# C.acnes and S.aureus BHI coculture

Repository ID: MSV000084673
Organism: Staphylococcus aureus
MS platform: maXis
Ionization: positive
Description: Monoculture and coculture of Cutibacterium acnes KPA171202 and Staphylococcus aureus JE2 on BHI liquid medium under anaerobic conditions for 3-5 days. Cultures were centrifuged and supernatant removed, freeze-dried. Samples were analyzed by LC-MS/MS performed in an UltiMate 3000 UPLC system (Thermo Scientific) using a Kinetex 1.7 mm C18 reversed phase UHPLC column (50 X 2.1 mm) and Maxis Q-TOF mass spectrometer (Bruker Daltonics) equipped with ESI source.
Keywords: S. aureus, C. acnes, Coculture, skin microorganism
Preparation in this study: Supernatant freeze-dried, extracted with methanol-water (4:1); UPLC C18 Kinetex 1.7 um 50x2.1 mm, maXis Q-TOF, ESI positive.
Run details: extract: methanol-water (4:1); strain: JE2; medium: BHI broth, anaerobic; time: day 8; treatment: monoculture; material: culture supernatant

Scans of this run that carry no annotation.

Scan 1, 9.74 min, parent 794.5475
[132.1020,17]
[136.0619,6]
[184.0822,4]
[203.0953,5]
[229.1497,5]
[354.1224,4]
[439.2029,6]
[441.2185,4]
[495.2655,79]
[496.2696,26]
[497.2696,5]
[509.2281,5]
[551.3271,100]
[552.3257,47]
[553.3398,6]
[577.2345,4]
[607.3909,99]
[608.3891,44]
[609.3889,10]
[663.4547,60]
[664.4584,25]
[665.4507,6]

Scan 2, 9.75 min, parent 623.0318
[287.9479,5]
[289.9438,6]
[290.9275,4]
[331.9532,11]
[333.9499,4]
[351.9592,8]
[353.9568,5]
[373.9636,4]
[393.9691,25]
[395.9672,5]
[413.9759,15]
[415.9711,15]
[455.9874,19]
[457.9830,5]
[475.9937,22]
[477.9892,42]
[478.9870,5]
[540.0051,100]
[541.0074,12]
[558.0151,31]
[559.0201,4]
[623.0309,100]

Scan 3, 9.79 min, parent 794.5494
[132.1007,15]
[439.2025,17]
[440.2094,4]
[495.2693,64]
[496.2706,27]
[551.3297,89]
[552.3300,29]
[553.3347,8]
[607.3894,100]
[608.3927,43]
[609.3992,9]
[663.4528,53]
[664.4551,28]
[665.4603,6]

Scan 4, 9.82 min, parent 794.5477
[132.1015,15]
[136.0619,4]
[439.2052,8]
[495.2652,65]
[496.2687,19]
[497.2707,3]
[551.3283,100]
[552.3322,31]
[553.3396,8]
[607.3926,89]
[608.3925,35]
[609.3985,9]
[663.4566,56]
[664.4553,31]
[665.4597,8]

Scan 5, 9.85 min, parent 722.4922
[383.1440,4]
[439.2038,18]
[440.2031,5]
[495.2659,85]
[496.2667,23]
[497.2707,4]
[551.3292,72]
[552.3304,24]
[553.3358,5]
[607.3909,65]
[608.3937,28]
[609.3876,5]
[663.4543,31]
[664.4567,13]
[665.4616,3]
[685.4360,100]
[686.4422,4]

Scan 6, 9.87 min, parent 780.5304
[102.0894,4]
[114.0971,3]
[116.0698,19]
[118.0869,17]
[120.1008,3]
[183.1416,4]
[240.1082,3]
[246.1047,4]
[420.0466,4]
[439.1999,10]
[495.2666,88]
[496.2696,27]
[551.3275,94]
[552.3318,30]
[553.3327,5]
[607.3901,100]
[608.3961,34]
[609.4006,11]
[663.4535,55]
[664.4523,28]
[665.4555,5]
[780.5302,3]

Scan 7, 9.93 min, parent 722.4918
[383.1395,3]
[439.2034,13]
[440.2036,3]
[495.2658,62]
[496.2692,16]
[497.2759,4]
[551.3283,67]
[552.3313,25]
[553.3349,5]
[607.3909,56]
[608.3914,21]
[609.3903,5]
[663.4495,26]
[664.4533,12]
[665.4538,3]
[685.4348,100]
[686.4346,6]

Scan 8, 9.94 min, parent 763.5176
[98.0713,5]
[101.0706,100]
[101.1100,7]
[102.0894,10]
[118.0829,3]
[133.0841,6]
[191.1497,4]
[195.1105,3]
[244.1274,5]
[281.1058,4]
[300.1349,3]
[309.1317,4]
[333.1918,3]
[393.1696,4]
[437.1907,12]
[495.2700,9]
[551.3274,8]
[552.3269,4]
[607.3845,13]
[608.3933,5]
[663.4589,14]
[743.0580,4]

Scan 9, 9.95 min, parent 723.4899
[439.2034,14]
[495.2648,49]
[496.2678,19]
[497.2739,4]
[551.3253,64]
[552.3311,21]
[553.3323,5]
[607.3897,45]
[608.3934,18]
[609.3970,4]
[663.4514,14]
[664.4562,8]
[685.4344,100]
[686.4387,28]
[721.5005,3]

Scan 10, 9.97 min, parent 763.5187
[98.0687,7]
[101.0697,100]
[102.0902,26]
[102.1262,6]
[104.0713,10]
[104.1061,4]
[104.1304,8]
[200.0945,4]
[229.1559,7]
[251.1732,5]
[261.0978,4]
[272.0807,5]
[293.1044,5]
[332.6607,6]
[335.1349,4]
[382.1808,6]
[448.1285,4]
[495.2618,13]
[551.3276,14]
[607.3836,8]
[608.3912,6]
[663.4609,5]

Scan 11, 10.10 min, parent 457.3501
[111.0705,2]
[114.0544,2]
[121.1027,2]
[134.0202,2]
[136.0630,3]
[156.0975,2]
[161.1463,2]
[163.1087,3]
[172.0613,2]
[183.0600,2]
[183.0938,13]
[184.0945,4]
[201.1261,3]
[211.1140,2]
[213.0899,2]
[215.0619,2]
[222.0872,2]
[242.1056,2]
[249.1127,2]
[313.1539,2]
[455.2707,4]
[457.3503,100]

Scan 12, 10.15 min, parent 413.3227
[95.0502,4]
[95.0682,4]
[96.0864,3]
[119.0863,11]
[124.0383,4]
[132.1025,5]
[185.0508,6]
[186.0458,3]
[187.0800,3]
[188.0744,4]
[199.0252,4]
[236.1299,4]
[238.1038,5]
[256.1176,5]
[280.1281,5]
[283.0823,4]
[296.1154,6]
[296.1773,3]
[354.2107,4]
[365.1015,4]
[372.1597,4]
[413.3248,100]

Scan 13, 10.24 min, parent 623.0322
[125.9915,4]
[289.9430,9]
[291.9390,4]
[329.9581,4]
[331.9540,11]
[333.9505,4]
[351.9592,8]
[353.9535,5]
[391.9766,4]
[393.9701,21]
[413.9753,14]
[415.9719,12]
[455.9879,18]
[457.9822,6]
[475.9939,21]
[477.9891,37]
[478.9915,5]
[540.0058,100]
[541.0077,11]
[558.0168,30]
[559.0211,4]
[623.0320,92]

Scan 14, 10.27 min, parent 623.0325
[269.9372,5]
[287.9478,6]
[289.9412,7]
[290.9272,5]
[331.9536,13]
[333.9510,5]
[351.9587,8]
[353.9563,5]
[393.9704,27]
[395.9650,4]
[413.9763,15]
[415.9712,14]
[455.9880,21]
[457.9821,7]
[475.9939,24]
[477.9890,45]
[478.9881,5]
[540.0059,100]
[541.0073,11]
[558.0164,34]
[559.0192,5]
[623.0320,93]

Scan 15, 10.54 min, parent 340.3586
[134.0961,31]
[135.1012,4]
[209.1335,3]
[266.1891,4]
[267.1979,7]
[268.2021,5]
[294.1651,7]
[338.2834,100]
[340.3580,57]

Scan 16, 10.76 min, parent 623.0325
[274.9294,5]
[289.9465,5]
[291.9382,7]
[331.9541,13]
[333.9503,5]
[351.9603,11]
[353.9551,5]
[373.9644,4]
[391.9753,5]
[393.9728,24]
[395.9652,6]
[413.9771,17]
[415.9712,12]
[455.9876,24]
[457.9857,11]
[475.9945,27]
[477.9890,50]
[478.9878,7]
[540.0058,100]
[541.0079,12]
[558.0181,38]
[623.0327,92]

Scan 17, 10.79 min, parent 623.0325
[269.9365,5]
[287.9474,7]
[289.9424,8]
[329.9608,5]
[331.9542,12]
[351.9613,7]
[353.9568,6]
[373.9650,7]
[393.9724,22]
[395.9665,7]
[413.9786,16]
[415.9713,15]
[455.9876,18]
[457.9841,9]
[475.9933,21]
[477.9899,35]
[478.9834,4]
[540.0078,100]
[541.0109,12]
[558.0175,34]
[559.0249,4]
[623.0331,98]

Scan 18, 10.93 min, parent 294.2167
[125.0718,33]
[130.0636,22]
[134.0960,11]
[137.0678,22]
[158.0607,67]
[165.1050,7]
[176.0722,8]
[184.0728,8]
[190.0657,8]
[193.1327,19]
[194.0825,10]
[201.1001,22]
[221.1646,46]
[229.0985,8]
[239.1349,9]
[247.1079,9]
[247.1453,29]
[248.1456,11]
[249.1609,100]
[250.1165,10]
[250.1634,15]
[294.2181,63]

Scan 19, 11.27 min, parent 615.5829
[115.9554,6]
[145.0888,6]
[159.0798,6]
[169.0869,6]
[247.9953,8]
[259.0642,6]
[261.0823,6]
[282.2781,6]
[338.1155,8]
[359.1453,10]
[360.0915,6]
[365.1395,6]
[405.1661,5]
[481.1794,5]
[487.2154,5]
[544.1437,5]
[615.5748,100]

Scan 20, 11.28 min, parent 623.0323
[125.9906,5]
[269.9359,5]
[287.9503,6]
[289.9435,9]
[290.9279,5]
[331.9517,10]
[351.9625,11]
[353.9570,6]
[373.9660,8]
[393.9682,19]
[395.9656,6]
[413.9745,10]
[415.9752,18]
[416.9523,5]
[455.9862,28]
[457.9759,9]
[475.9917,23]
[477.9877,38]
[540.0047,100]
[541.0095,12]
[558.0177,37]
[623.0334,85]

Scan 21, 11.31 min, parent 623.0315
[125.9891,6]
[289.9428,9]
[290.9271,7]
[329.9573,8]
[331.9576,7]
[333.9537,8]
[351.9642,12]
[352.9475,5]
[354.9389,5]
[393.9717,29]
[395.9644,7]
[413.9795,17]
[415.9715,16]
[455.9850,24]
[457.9783,10]
[475.9923,23]
[477.9890,41]
[540.0039,100]
[541.0136,7]
[558.0147,23]
[559.0189,8]
[623.0332,99]

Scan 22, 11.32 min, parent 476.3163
[132.0468,6]
[139.0884,6]
[149.0945,6]
[167.0461,7]
[209.0170,7]
[236.0668,13]
[237.1150,9]
[251.1101,7]
[262.0887,10]
[288.0880,6]
[293.1165,7]
[297.1094,7]
[331.1795,7]
[334.1718,6]
[405.1238,7]
[418.2669,14]
[432.2012,31]
[433.2086,13]
[458.3008,10]
[459.2542,7]
[473.3462,9]
[476.3145,100]

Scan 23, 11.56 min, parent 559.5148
[124.0854,7]
[130.0497,6]
[132.9880,9]
[191.0402,5]
[198.0646,5]
[199.0853,5]
[201.0962,6]
[207.0466,5]
[218.1475,5]
[231.0636,5]
[239.1698,6]
[246.1080,5]
[250.1129,5]
[265.0614,6]
[275.0964,7]
[315.0907,6]
[343.0848,5]
[376.1604,5]
[377.2590,5]
[517.2469,6]
[559.5199,100]

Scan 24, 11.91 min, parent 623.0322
[229.1548,8]
[246.9245,11]
[247.9248,7]
[267.9416,10]
[288.9262,8]
[289.9484,10]
[291.9397,12]
[329.9518,8]
[331.9499,15]
[352.9462,12]
[359.0704,9]
[373.9668,8]
[393.9728,34]
[413.9660,7]
[455.9865,29]
[475.9938,33]
[477.9906,57]
[540.0032,100]
[541.0101,15]
[558.0209,27]
[621.4243,7]
[623.0306,90]

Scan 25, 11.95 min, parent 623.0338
[269.9403,17]
[290.9308,13]
[291.9397,10]
[311.9459,9]
[331.9567,16]
[351.9551,16]
[353.9585,9]
[371.9695,9]
[393.9744,20]
[411.9772,9]
[413.9722,13]
[415.9706,10]
[455.9884,17]
[457.9942,10]
[475.9963,22]
[477.9905,41]
[478.9801,15]
[540.0046,94]
[558.0115,43]
[620.9153,9]
[621.3993,11]
[623.0334,100]

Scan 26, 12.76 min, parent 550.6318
[121.0592,6]
[162.0126,5]
[175.0374,6]
[190.0118,5]
[195.0623,4]
[198.0300,5]
[214.0502,4]
[227.0088,5]
[251.1518,5]
[292.0926,4]
[295.1751,9]
[296.3240,6]
[298.3497,5]
[301.1875,4]
[305.0935,5]
[307.1942,5]
[309.0859,5]
[335.1530,5]
[338.1317,4]
[421.0126,5]
[506.2489,4]
[550.6285,100]

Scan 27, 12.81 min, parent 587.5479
[134.0152,5]
[137.1341,6]
[173.1344,5]
[175.0359,8]
[181.0832,5]
[186.0747,5]
[251.1347,5]
[308.1118,6]
[308.1508,5]
[319.0892,5]
[353.0786,5]
[388.1012,6]
[452.1717,5]
[587.5422,100]

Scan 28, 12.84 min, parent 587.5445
[136.0589,4]
[175.0325,11]
[177.0813,4]
[201.0364,5]
[211.0708,4]
[263.0227,4]
[350.1687,4]
[371.0855,4]
[405.1968,4]
[446.0726,4]
[587.5475,100]

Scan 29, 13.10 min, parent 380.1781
[112.0749,16]
[126.0905,22]
[130.0625,14]
[175.0878,12]
[178.0852,13]
[180.1025,14]
[187.0857,11]
[194.0814,8]
[221.0910,11]
[225.1597,19]
[234.1127,49]
[235.1153,20]
[236.1251,14]
[237.1216,48]
[250.0733,8]
[263.1426,9]
[264.1457,9]
[279.1710,22]
[291.1726,92]
[292.1727,13]
[336.2297,100]
[337.2305,32]

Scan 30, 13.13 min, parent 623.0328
[287.9453,5]
[289.9432,7]
[331.9547,11]
[333.9509,5]
[351.9591,8]
[353.9563,6]
[373.9629,5]
[393.9713,23]
[395.9647,5]
[413.9761,13]
[415.9723,16]
[416.9589,5]
[455.9865,22]
[457.9826,6]
[475.9948,22]
[477.9881,42]
[478.9880,6]
[540.0040,97]
[541.0096,11]
[558.0154,33]
[559.0180,4]
[623.0314,100]

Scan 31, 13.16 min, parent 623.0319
[287.9472,4]
[289.9438,7]
[290.9279,4]
[291.9389,5]
[311.9455,5]
[331.9542,13]
[351.9612,9]
[373.9659,4]
[393.9709,22]
[395.9654,5]
[413.9756,13]
[415.9735,13]
[455.9872,20]
[457.9854,6]
[475.9934,24]
[477.9887,42]
[478.9896,6]
[540.0066,100]
[541.0083,11]
[558.0164,34]
[559.0200,4]
[623.0312,95]

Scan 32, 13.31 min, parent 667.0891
[102.0530,11]
[120.0789,9]
[152.0609,7]
[172.1126,8]
[199.1086,10]
[207.1237,10]
[213.0900,7]
[215.1363,8]
[230.1043,8]
[245.1585,7]
[284.1248,7]
[298.1453,7]
[383.2140,7]
[390.6515,8]
[482.1202,7]
[534.9130,7]
[564.1578,7]
[569.1011,7]
[571.4283,7]
[622.0284,100]
[623.0334,14]
[624.0405,8]

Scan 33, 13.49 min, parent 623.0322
[269.9372,4]
[289.9416,6]
[331.9531,12]
[333.9494,4]
[349.9635,4]
[351.9606,9]
[353.9554,5]
[373.9650,4]
[393.9711,22]
[395.9674,4]
[413.9772,14]
[415.9730,14]
[455.9872,21]
[457.9832,6]
[475.9943,23]
[477.9904,38]
[478.9885,4]
[540.0062,100]
[541.0103,10]
[558.0170,31]
[559.0204,4]
[623.0323,100]

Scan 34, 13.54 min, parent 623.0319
[269.9367,4]
[287.9470,4]
[289.9432,6]
[290.9286,4]
[291.9370,4]
[331.9529,11]
[351.9596,7]
[352.9450,4]
[353.9562,5]
[393.9702,21]
[413.9769,15]
[415.9722,14]
[455.9875,19]
[457.9850,6]
[475.9940,22]
[477.9892,37]
[478.9873,4]
[540.0060,96]
[541.0098,11]
[558.0164,33]
[559.0195,4]
[623.0321,100]

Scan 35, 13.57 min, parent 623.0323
[269.9373,4]
[289.9428,7]
[329.9560,4]
[331.9539,10]
[333.9496,4]
[351.9593,7]
[353.9549,4]
[373.9652,4]
[393.9705,22]
[395.9674,4]
[413.9771,14]
[415.9726,14]
[455.9884,19]
[457.9838,6]
[475.9943,22]
[477.9897,40]
[478.9888,4]
[540.0062,94]
[541.0090,12]
[558.0172,34]
[559.0203,4]
[623.0320,100]

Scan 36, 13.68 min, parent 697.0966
[137.0605,3]
[152.0570,3]
[217.1149,3]
[244.1342,4]
[435.1402,4]
[478.2391,3]
[540.0057,14]
[558.0094,5]
[622.0293,100]
[623.0324,12]

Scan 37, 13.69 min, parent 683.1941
[107.0796,4]
[130.0428,3]
[147.0748,11]
[152.0585,9]
[208.0782,4]
[258.1046,9]
[282.1063,9]
[310.1080,8]
[355.0599,4]
[439.1431,4]
[477.9891,8]
[496.2812,4]
[622.0302,100]
[623.0331,14]
[624.0328,3]

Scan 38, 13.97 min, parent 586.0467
[113.0324,12]
[125.9897,6]
[136.0625,6]
[152.0555,100]
[153.0407,9]
[204.0893,6]
[227.0677,8]
[241.0798,8]
[248.9182,5]
[270.0028,6]
[285.1143,5]
[290.9472,9]
[401.8492,6]
[413.9710,12]
[455.9886,13]
[475.9992,14]
[493.9966,6]
[558.0148,98]
[559.0096,11]
[586.0431,28]
